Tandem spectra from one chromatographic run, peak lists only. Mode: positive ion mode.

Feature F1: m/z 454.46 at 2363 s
# Ion m/z|RelativeIntensity
437.400|1000
436.407|301
419.342|52
329.303|116
315.153|76
300.349|51
267.283|58

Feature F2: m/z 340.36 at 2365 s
# Ion m/z|RelativeIntensity
323.384|1000
322.352|653
312.373|102
304.296|107
286.303|76
270.321|132
268.206|447
255.302|104
254.277|81
248.278|87
226.148|85
111.147|92
97.097|82
81.114|83

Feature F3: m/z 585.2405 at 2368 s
# Ion m/z|RelativeIntensity
568.159|1000
566.803|69
340.007|176
211.161|255

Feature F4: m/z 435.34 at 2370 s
# Ion m/z|RelativeIntensity
417.359|1000
399.469|146
309.243|166
295.122|153
294.187|182
291.179|183
290.183|134
277.238|186
276.195|171
151.195|135
141.071|344
128.113|202
127.110|271
109.081|148

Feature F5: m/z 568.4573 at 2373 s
# Ion m/z|RelativeIntensity
568.458|310
394.369|48
368.353|1000
311.295|90
123.117|175

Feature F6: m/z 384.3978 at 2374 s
# Ion m/z|RelativeIntensity
366.374|1000
342.373|61
338.377|98
328.358|192
323.331|796
310.311|449

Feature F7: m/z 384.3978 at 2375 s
# Ion m/z|RelativeIntensity
367.369|110
366.429|1000
323.361|222
310.375|42

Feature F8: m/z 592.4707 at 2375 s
# Ion m/z|RelativeIntensity
592.471|627
184.074|234
125.000|45
104.107|1000

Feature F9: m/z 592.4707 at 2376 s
# Ion m/z|RelativeIntensity
575.527|370
574.570|1000
556.947|127
546.582|77
536.256|342
534.448|83
533.531|348
532.594|116
531.578|357
515.577|139
505.422|75
480.308|72
391.417|95
184.111|281

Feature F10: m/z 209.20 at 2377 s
# Ion m/z|RelativeIntensity
191.077|797
167.072|454
149.022|1000

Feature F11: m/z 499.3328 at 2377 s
# Ion m/z|RelativeIntensity
499.334|160
443.272|1000
387.209|186

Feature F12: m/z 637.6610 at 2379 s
# Ion m/z|RelativeIntensity
581.244|1000
536.589|70
531.402|73
525.193|338
459.257|164
458.253|135
408.080|63
403.194|113
402.194|114
393.088|144
386.155|66
370.717|62
273.898|63
135.080|104

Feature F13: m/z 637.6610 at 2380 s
# Ion m/z|RelativeIntensity
629.302|53
619.469|69
582.259|65
581.280|545
326.348|1000
312.312|198

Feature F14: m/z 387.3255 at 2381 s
# Ion m/z|RelativeIntensity
370.366|52
369.317|128
331.084|75
243.243|56
219.086|123
201.116|1000
173.113|105

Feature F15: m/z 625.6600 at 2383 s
# Ion m/z|RelativeIntensity
339.291|119
314.333|170
313.330|399
312.327|248
105.070|1000

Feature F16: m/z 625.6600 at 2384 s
# Ion m/z|RelativeIntensity
607.448|60
339.252|63
314.311|520
313.350|1000
312.349|518

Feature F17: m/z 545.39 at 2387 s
# Ion m/z|RelativeIntensity
528.376|249
527.377|1000
509.534|129
502.342|94
501.338|114
500.225|463
489.324|380
487.433|151
485.448|77
482.543|93
471.339|137
469.464|100
457.468|97
370.941|80

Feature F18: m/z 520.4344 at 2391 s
# Ion m/z|RelativeIntensity
514.554|97
511.891|87
503.349|658
502.497|1000
490.537|81
485.429|75
484.529|173
475.456|109
464.473|160
462.541|77
460.388|71
408.458|98
227.219|138
197.128|119

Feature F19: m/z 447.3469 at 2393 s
# Ion m/z|RelativeIntensity
431.221|46
430.423|67
429.394|485
411.438|41
391.209|308
309.343|46
307.244|510
289.096|959
149.035|97
141.102|1000
137.097|43
123.135|48
99.116|248
85.090|332

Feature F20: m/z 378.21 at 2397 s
# Ion m/z|RelativeIntensity
348.325|720
292.314|528
256.160|496
233.905|498
195.816|456
131.073|664
123.081|592
115.075|604
108.136|504
99.044|1000
97.064|882
96.995|569

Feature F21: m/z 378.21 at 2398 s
# Ion m/z|RelativeIntensity
361.193|444
360.329|1000
348.286|822
343.239|113
342.357|143
320.361|191
264.260|183
249.232|175
248.130|147
195.210|251
115.135|309
113.046|169
101.093|213
97.082|498

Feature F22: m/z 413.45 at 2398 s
# Ion m/z|RelativeIntensity
395.334|50
302.145|94
301.141|1000
189.016|200
171.006|87

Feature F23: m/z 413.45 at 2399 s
# Ion m/z|RelativeIntensity
396.410|475
395.335|1000
367.381|138
366.413|120
357.338|116
353.304|132
339.194|158
329.376|95
302.241|102
301.240|552
285.194|85
269.199|89
245.258|171
171.084|93

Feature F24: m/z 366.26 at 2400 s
# Ion m/z|RelativeIntensity
349.347|485
348.347|1000
331.409|247
330.286|104
310.375|948
308.297|44
307.327|58
298.352|129
296.351|136
282.266|184
240.231|124
212.238|152
208.251|47
198.207|106

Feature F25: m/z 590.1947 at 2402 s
# Ion m/z|RelativeIntensity
573.445|1000
572.614|502
571.610|409
555.409|115
543.728|41
532.584|97
531.542|154
530.501|316
529.470|156

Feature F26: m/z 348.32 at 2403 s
# Ion m/z|RelativeIntensity
348.324|1000
331.164|417
330.308|771
313.299|199
292.120|301
290.989|136
278.263|134
249.185|118
238.191|107
223.229|111
194.127|238
139.036|122
96.079|116
86.088|281

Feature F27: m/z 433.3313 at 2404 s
# Ion m/z|RelativeIntensity
307.176|467
293.187|452
289.078|1000
275.130|858
149.079|139
141.131|955
127.148|851
99.113|254

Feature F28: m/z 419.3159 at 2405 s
# Ion m/z|RelativeIntensity
401.402|110
293.177|190
289.085|120
275.111|1000
261.213|113
149.023|357
141.153|89
127.110|613
113.107|84

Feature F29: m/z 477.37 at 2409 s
# Ion m/z|RelativeIntensity
460.389|211
459.419|1000
458.790|68
431.459|77
421.375|106
419.496|117
417.400|73
393.422|42
347.330|45
335.280|50
333.256|42
191.247|45
123.092|72
109.133|51

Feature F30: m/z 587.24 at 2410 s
# Ion m/z|RelativeIntensity
570.252|1000
569.549|371
568.430|107
551.645|47
342.009|161
340.129|42
250.258|764
213.253|42
211.239|191

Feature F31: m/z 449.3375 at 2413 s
# Ion m/z|RelativeIntensity
431.455|1000
393.224|149
389.393|59
323.350|53
290.324|48
263.315|67
165.183|89
151.110|49
123.142|73

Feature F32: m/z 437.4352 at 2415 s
# Ion m/z|RelativeIntensity
419.479|1000
401.448|526
193.185|443
191.165|261
179.195|274
165.161|407
151.156|783
139.163|240
137.126|405
125.114|386
123.105|542
111.123|325
109.125|639
97.131|293

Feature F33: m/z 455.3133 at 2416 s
# Ion m/z|RelativeIntensity
439.458|973
438.397|1000
421.449|116
420.450|240
414.454|132
402.165|114
401.260|482
400.375|164
398.460|138
396.277|129
330.343|126
329.300|156
316.116|183
315.165|130

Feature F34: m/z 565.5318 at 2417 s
# Ion m/z|RelativeIntensity
548.506|276
547.460|1000
529.541|128
520.696|46
519.568|70
509.387|129
507.519|331
505.452|119
491.504|53
479.148|48
477.583|61
473.470|51
435.495|57
423.363|54

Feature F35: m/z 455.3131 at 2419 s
# Ion m/z|RelativeIntensity
438.443|918
437.500|1000
436.681|388
413.411|406
399.382|198
395.415|158
385.407|225
329.268|483
325.321|146
315.221|336
287.309|151
267.262|129
245.290|128
239.246|178

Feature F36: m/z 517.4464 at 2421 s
# Ion m/z|RelativeIntensity
502.416|120
405.331|1000
363.319|157

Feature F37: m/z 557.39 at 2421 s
# Ion m/z|RelativeIntensity
501.314|1000
445.251|921
389.188|85
123.081|61

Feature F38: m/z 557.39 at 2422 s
# Ion m/z|RelativeIntensity
548.842|93
540.485|386
539.569|245
538.675|47
501.310|1000
445.325|107
292.193|131

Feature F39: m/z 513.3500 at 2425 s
# Ion m/z|RelativeIntensity
513.350|403
457.287|1000
401.225|101

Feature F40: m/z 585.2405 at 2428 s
# Ion m/z|RelativeIntensity
568.174|1000
566.789|52
340.007|212

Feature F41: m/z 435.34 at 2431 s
# Ion m/z|RelativeIntensity
417.421|1000
377.414|579
309.199|274
291.137|646
290.152|575
289.034|184
277.197|501
276.176|512
142.179|510
141.112|603
128.144|323
127.121|485
86.120|192
85.108|445

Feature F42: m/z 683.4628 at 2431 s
# Ion m/z|RelativeIntensity
624.438|170
559.490|44
558.481|41
500.445|522
370.405|125
314.342|138
308.266|84
307.263|229
284.267|292
283.264|1000
263.237|64
146.982|69

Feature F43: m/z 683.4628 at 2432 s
# Ion m/z|RelativeIntensity
666.459|547
665.759|153
648.264|86
627.514|50
625.713|86
624.510|1000
623.629|89
559.451|46
325.364|97
307.317|116
284.248|163
283.305|579
264.254|58
263.158|54

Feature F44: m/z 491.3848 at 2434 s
# Ion m/z|RelativeIntensity
474.432|103
473.463|1000
455.467|81
445.546|57
435.350|138
433.515|160
431.509|216
379.453|41
123.151|77

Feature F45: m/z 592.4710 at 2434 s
# Ion m/z|RelativeIntensity
592.472|618
184.074|219
104.107|1000

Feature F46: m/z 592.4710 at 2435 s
# Ion m/z|RelativeIntensity
575.511|348
574.427|1000
557.057|65
536.359|413
534.484|85
533.457|182
532.593|73
531.381|331
515.340|99
480.342|78
391.129|83
326.251|60
255.141|61
184.164|259

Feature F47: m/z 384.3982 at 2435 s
# Ion m/z|RelativeIntensity
366.374|1000
342.374|84
328.359|143
324.363|78
323.332|453
310.311|446
272.296|49
111.117|45
90.055|44

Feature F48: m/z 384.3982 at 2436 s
# Ion m/z|RelativeIntensity
367.354|177
366.432|1000

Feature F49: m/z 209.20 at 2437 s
# Ion m/z|RelativeIntensity
191.040|1000
167.022|559
149.076|986

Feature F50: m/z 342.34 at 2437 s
# Ion m/z|RelativeIntensity
324.363|96
311.295|1000
296.332|191

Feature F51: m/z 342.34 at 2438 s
# Ion m/z|RelativeIntensity
325.284|393
324.320|213
311.282|1000
296.334|63

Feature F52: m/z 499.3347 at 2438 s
# Ion m/z|RelativeIntensity
499.334|181
443.272|1000
387.209|381

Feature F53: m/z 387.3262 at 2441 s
# Ion m/z|RelativeIntensity
387.332|143
370.332|135
369.354|110
352.324|85
331.127|82
243.142|91
219.180|103
217.131|69
201.103|1000
173.080|130

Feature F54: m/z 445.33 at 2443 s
# Ion m/z|RelativeIntensity
427.357|109
389.188|40
377.319|84
333.276|46
314.342|371
193.086|305
167.034|42
149.060|74
149.024|378
139.149|45
132.138|1000

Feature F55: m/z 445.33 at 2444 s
# Ion m/z|RelativeIntensity
429.235|220
428.412|131
427.371|617
389.303|94
314.347|430
307.155|1000
305.210|210
289.182|174
287.153|165
193.132|78
149.090|117
141.139|262
139.116|523
132.135|427

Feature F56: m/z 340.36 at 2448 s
# Ion m/z|RelativeIntensity
323.352|240
322.327|894
304.282|250
284.315|1000
283.342|91
278.208|90
268.329|347
256.285|97
248.720|75
247.280|103
227.216|68
214.197|71
212.069|83
109.131|131

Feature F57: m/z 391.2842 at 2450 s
# Ion m/z|RelativeIntensity
373.396|95
279.096|806
261.009|156
167.000|219
149.019|1000
113.087|243
71.097|123

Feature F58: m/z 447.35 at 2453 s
# Ion m/z|RelativeIntensity
431.140|46
429.383|369
391.288|264
389.351|65
335.301|44
307.211|639
305.378|63
293.258|48
289.157|910
149.064|148
141.071|1000
99.057|233
85.096|362
83.120|59

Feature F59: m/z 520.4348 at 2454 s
# Ion m/z|RelativeIntensity
505.574|53
503.483|754
502.572|1000
484.759|94
474.556|168
464.560|143
459.169|59
444.477|67
409.366|66
408.427|292
407.423|345
406.405|68
377.138|54
227.187|122

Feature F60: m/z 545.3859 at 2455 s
# Ion m/z|RelativeIntensity
528.552|289
527.596|1000
509.464|72
502.569|143
500.467|124
489.272|571
487.525|105
459.447|88
457.397|65
441.084|62
415.290|61
403.421|96
390.062|75
307.316|144

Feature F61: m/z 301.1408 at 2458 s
# Ion m/z|RelativeIntensity
284.241|284
283.276|1000
273.201|174
265.288|344
259.197|316
255.198|955
245.187|213
240.878|232
240.250|590
227.160|295
213.209|184
191.178|170
177.182|555
171.108|211

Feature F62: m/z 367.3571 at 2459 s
# Ion m/z|RelativeIntensity
349.383|1000
335.389|57
311.258|172
309.327|89
307.255|43
297.219|73
283.336|117
269.329|115
255.219|83
241.083|54
227.276|80
213.149|48
199.244|66
123.088|41

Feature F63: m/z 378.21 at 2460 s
# Ion m/z|RelativeIntensity
348.324|1000
321.020|586
291.924|635
276.811|679
186.217|528
176.021|605
142.130|555
139.096|648
99.044|888
97.064|776
94.886|433

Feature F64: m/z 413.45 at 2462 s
# Ion m/z|RelativeIntensity
367.341|40
302.145|90
301.141|1000
189.016|302
171.006|106
129.054|44

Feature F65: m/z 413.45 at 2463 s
# Ion m/z|RelativeIntensity
396.481|333
395.448|1000
367.376|336
353.397|103
338.959|83
309.301|120
302.181|183
301.199|790
299.343|90
297.319|86
283.273|182
269.188|236
267.247|92
255.264|105

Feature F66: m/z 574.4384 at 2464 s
# Ion m/z|RelativeIntensity
558.530|72
557.485|478
556.638|1000
555.820|248
539.479|166
537.923|83
531.557|90
518.386|270
517.438|98
515.491|94
487.483|446
476.426|90
420.459|134
298.267|115

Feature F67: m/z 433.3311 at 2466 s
# Ion m/z|RelativeIntensity
415.366|48
307.174|299
293.151|336
289.087|992
275.117|1000
273.876|46
149.051|233
141.123|864
127.143|836
99.124|234
85.097|480

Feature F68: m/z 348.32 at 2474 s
# Ion m/z|RelativeIntensity
331.224|429
330.405|1000
306.219|342
290.863|207
290.217|273
289.073|293
261.171|193
246.192|180
214.020|295
212.213|218
138.170|241
129.114|282
109.103|186
84.097|227

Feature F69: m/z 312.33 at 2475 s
# Ion m/z|RelativeIntensity
295.210|241
294.195|1000
284.357|408
276.335|269
257.205|149
255.206|123
254.258|151
253.283|115
252.206|169
239.181|119
238.174|137
228.172|109
227.070|128
181.213|131

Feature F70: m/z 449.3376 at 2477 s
# Ion m/z|RelativeIntensity
432.375|72
431.369|1000
413.466|97
393.295|151
391.429|80
309.291|73
291.195|57
193.155|50
165.165|73
137.135|41
123.116|109

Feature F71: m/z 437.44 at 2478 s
# Ion m/z|RelativeIntensity
419.416|1000
401.433|313
393.413|134
392.305|238
381.312|152
377.348|152
193.133|162
179.152|126
165.132|151
151.135|521
137.175|142
123.091|258
111.118|138
109.084|236

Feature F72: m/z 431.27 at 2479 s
# Ion m/z|RelativeIntensity
413.403|123
375.194|1000
314.390|219
307.300|60
289.206|68
125.120|82

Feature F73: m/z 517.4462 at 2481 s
# Ion m/z|RelativeIntensity
502.481|119
445.443|43
405.344|1000
363.367|165

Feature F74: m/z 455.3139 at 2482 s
# Ion m/z|RelativeIntensity
437.452|1000
436.512|174
413.490|379
399.256|384
395.434|99
385.357|99
329.243|163
325.181|130
323.260|85
315.257|216
287.290|89
267.298|103
245.247|118
175.121|85

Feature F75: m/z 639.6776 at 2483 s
# Ion m/z|RelativeIntensity
622.606|519
621.516|568
594.489|113
584.280|182
583.383|1000
582.400|146
581.554|422
580.417|98
579.337|200
538.701|81
461.383|101
450.477|82
339.411|111
213.031|94

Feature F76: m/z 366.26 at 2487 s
# Ion m/z|RelativeIntensity
349.328|397
348.344|614
339.162|104
331.313|110
324.399|121
321.382|75
320.324|69
311.195|131
310.375|1000
308.981|117
298.265|192
284.343|529
282.333|112
240.266|82

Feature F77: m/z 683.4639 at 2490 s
# Ion m/z|RelativeIntensity
666.376|1000
665.563|675
623.522|151
558.554|156
521.711|141
503.507|222
502.558|168
370.358|556
311.343|276
309.237|119
308.244|106
297.069|112
283.325|595
264.280|221

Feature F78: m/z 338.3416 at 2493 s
# Ion m/z|RelativeIntensity
321.397|1000
320.365|224
303.324|513
268.245|58
254.241|77
240.251|66
237.285|42
226.267|117
212.265|81
198.239|59
111.140|58
109.082|47

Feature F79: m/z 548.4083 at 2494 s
# Ion m/z|RelativeIntensity
531.496|141
530.425|1000
394.434|314
376.446|46
227.227|53
211.167|59
210.154|181

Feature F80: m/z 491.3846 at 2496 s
# Ion m/z|RelativeIntensity
474.317|74
473.461|1000
455.543|120
446.479|70
445.525|68
435.427|49
433.424|152
431.494|184
415.352|57
403.391|46
151.184|62
123.110|56

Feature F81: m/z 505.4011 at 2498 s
# Ion m/z|RelativeIntensity
497.040|87
488.405|142
487.502|1000
469.564|84
449.304|396
448.291|63
447.514|104
431.508|42
377.419|75
351.413|95

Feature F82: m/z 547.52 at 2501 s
# Ion m/z|RelativeIntensity
530.453|1000
529.704|106
394.421|152
227.210|171
210.162|518

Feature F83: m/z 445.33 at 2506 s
# Ion m/z|RelativeIntensity
429.115|138
427.376|340
389.211|77
333.177|91
307.178|1000
305.145|204
289.095|454
287.057|402
149.104|118
141.109|450
139.080|842
132.102|277
99.069|158
85.091|167

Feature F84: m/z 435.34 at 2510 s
# Ion m/z|RelativeIntensity
417.418|1000
377.452|678
295.223|125
291.195|362
290.168|301
289.294|128
277.260|264
276.254|332
275.234|128
142.149|255
141.105|228
128.149|138
127.114|274
85.119|172

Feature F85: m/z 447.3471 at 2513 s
# Ion m/z|RelativeIntensity
429.398|68
391.241|59
307.127|1000
289.134|396
167.036|122
149.040|109
141.032|488
99.097|102
85.091|230
83.070|49

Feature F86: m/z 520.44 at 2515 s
# Ion m/z|RelativeIntensity
505.555|99
503.451|620
502.501|1000
485.284|69
484.553|66
465.124|64
432.475|59
408.401|313
407.315|272
406.309|122
395.255|52
365.422|54
264.247|392
148.991|61

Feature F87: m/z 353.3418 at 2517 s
# Ion m/z|RelativeIntensity
335.331|1000
285.278|173
191.180|118
151.148|140
149.133|257
137.133|139
135.117|254
123.117|316
121.101|147
111.117|173
111.081|124
109.101|529
97.101|384
95.085|414

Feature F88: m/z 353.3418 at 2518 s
# Ion m/z|RelativeIntensity
321.354|335
317.383|575
311.383|134
309.253|167
307.333|152
295.312|220
285.256|1000
283.090|242
279.315|154
227.261|139
149.177|167
123.118|118
111.125|117
109.117|159

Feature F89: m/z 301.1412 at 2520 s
# Ion m/z|RelativeIntensity
284.261|235
283.322|1000
273.254|195
255.266|46
245.243|161
197.142|65
189.208|85
171.062|71
146.929|49
111.144|40

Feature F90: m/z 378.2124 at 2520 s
# Ion m/z|RelativeIntensity
348.323|569
330.165|469
310.965|650
202.229|404
176.149|437
166.927|475
137.134|546
133.067|503
109.101|1000
99.044|729
95.086|708

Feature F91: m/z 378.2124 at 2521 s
# Ion m/z|RelativeIntensity
369.458|155
361.291|406
360.334|1000
348.283|778
334.405|127
318.240|172
293.138|136
191.202|135
180.005|121
157.157|135
124.132|111
115.151|298
99.107|169
97.133|239

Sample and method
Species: Homo sapiens
MS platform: LTQ Orbitrap Velos
Preparation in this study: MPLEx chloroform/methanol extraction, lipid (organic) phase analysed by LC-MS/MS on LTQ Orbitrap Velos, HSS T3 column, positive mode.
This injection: material: primary human microvascular endothelial cells; extract: MPLEx chloroform phase (lipids); time: 36 h; treatment: mock infection; method: lipidomics, positive mode, HSS T3 column, LTQ Orbitrap Velos
Dataset: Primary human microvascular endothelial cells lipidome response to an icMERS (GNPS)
